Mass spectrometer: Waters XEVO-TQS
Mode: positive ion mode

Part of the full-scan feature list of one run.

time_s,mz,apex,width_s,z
506,143.063,5.0e6,141,-
507,164.249,4.0e6,13,-
508,163.417,5.1e6,83,-
508,61.073,4.3e6,59,-
508,177.370,4.2e6,18,-
508,178.010,4.2e6,8,-
508,161.497,3.9e6,28,-
510,117.653,4.3e6,60,-
510,144.984,4.0e6,41,-
511,199.452,4.5e6,63,-
511,178.842,4.3e6,5,-
511,148.376,4.3e6,20,-
513,128.086,4.3e6,34,-
513,118.870,4.1e6,16,-
514,118.229,4.6e6,15,-
514,99.284,4.2e6,51,-
515,118.165,4.2e6,6,-
515,123.734,4.1e6,38,-
515,115.733,3.9e6,39,-
518,115.861,4.1e6,27,-
520,301.092,4.7e6,26,-
520,143.063,4.5e6,32,-
520,122.326,4.3e6,27,-
521,87.379,5.3e6,17,-
521,116.373,5.1e6,277,-
521,98.132,4.4e6,141,-
521,87.891,4.1e6,24,-
521,179.098,4.1e6,36,-
521,96.404,4.0e6,11,-
522,119.318,4.0e6,9,-
523,142.679,4.1e6,30,-
524,300.900,5.0e6,376,-
524,144.920,4.3e6,84,-
524,117.973,4.2e6,46,-
525,117.781,4.7e6,22,-
526,117.909,4.9e6,106,-
526,226.974,4.2e6,25,-
526,300.452,4.1e6,18,-
528,143.127,4.9e6,119,-
528,115.797,3.9e6,19,-
529,102.100,4.5e6,7,-
529,198.748,4.2e6,67,-
530,160.409,4.4e6,25,-
530,74.770,4.0e6,7,-
530,128.022,4.0e6,12,-
532,199.580,4.4e6,89,-
534,199.516,4.4e6,43,-
534,301.220,4.0e6,15,-
536,301.092,4.3e6,7,-
536,227.038,4.2e6,8,-
537,142.615,3.9e6,41,-
538,117.589,5.0e6,16,-
538,161.497,4.0e6,40,-
540,118.165,4.3e6,35,-
540,110.485,4.0e6,47,-
542,199.452,4.3e6,23,-
542,144.856,4.3e6,58,-
543,123.926,5.2e6,222,-
543,282.723,4.0e6,16,-
544,282.979,3.9e6,25,-
546,128.086,3.9e6,19,-
549,96.276,4.3e6,34,-
549,96.340,4.2e6,14,-
549,301.092,4.1e6,35,-
549,117.525,4.0e6,11,-
550,124.118,3.9e6,8,-
551,61.137,5.2e6,286,-
551,178.906,4.8e6,11,-
551,160.409,4.3e6,19,-
551,101.844,4.3e6,29,-
551,140.375,4.3e6,11,-
551,88.083,4.0e6,13,-
553,300.580,4.4e6,41,-
556,97.684,4.2e6,47,-
557,143.896,4.5e6,20,-
557,97.620,4.5e6,38,-
558,300.900,4.9e6,39,-
558,143.063,4.3e6,8,-
559,301.156,5.1e6,46,-
559,128.022,4.6e6,38,-
559,123.798,4.2e6,37,-
559,121.430,4.1e6,21,-
560,199.516,4.3e6,25,-
560,159.257,4.1e6,5,-
560,145.112,4.0e6,65,-
560,99.924,4.0e6,40,-
561,282.531,4.0e6,8,-
562,183.451,4.7e6,73,-
563,218.654,4.4e6,12,-
567,160.409,4.1e6,16,-
567,300.452,4.0e6,23,-
568,142.295,4.3e6,5,-
568,130.006,4.3e6,7,-
568,194.076,4.1e6,18,-
572,99.284,3.9e6,38,-
573,119.318,4.4e6,42,-
573,61.073,4.1e6,15,-
574,145.048,4.5e6,65,-
574,118.934,4.2e6,20,-
574,117.653,4.0e6,24,-
575,144.728,4.7e6,17,-
575,144.664,3.9e6,35,-
576,128.150,4.2e6,21,-
577,192.539,4.0e6,39,-
578,115.989,4.4e6,7,-
579,144.792,4.3e6,14,-
580,199.452,4.9e6,20,-
581,98.004,4.5e6,63,-
581,119.318,4.0e6,8,-
582,142.615,4.2e6,15,-
583,58.449,4.5e6,14,-
583,144.856,4.0e6,8,-
584,165.273,4.1e6,37,-
588,87.891,3.9e6,24,-
589,61.137,5.2e6,8,-
589,99.988,4.9e6,16,-
589,162.265,4.0e6,9,-
591,198.940,4.1e6,14,-
592,127.766,4.8e6,59,-
592,282.595,4.7e6,20,-
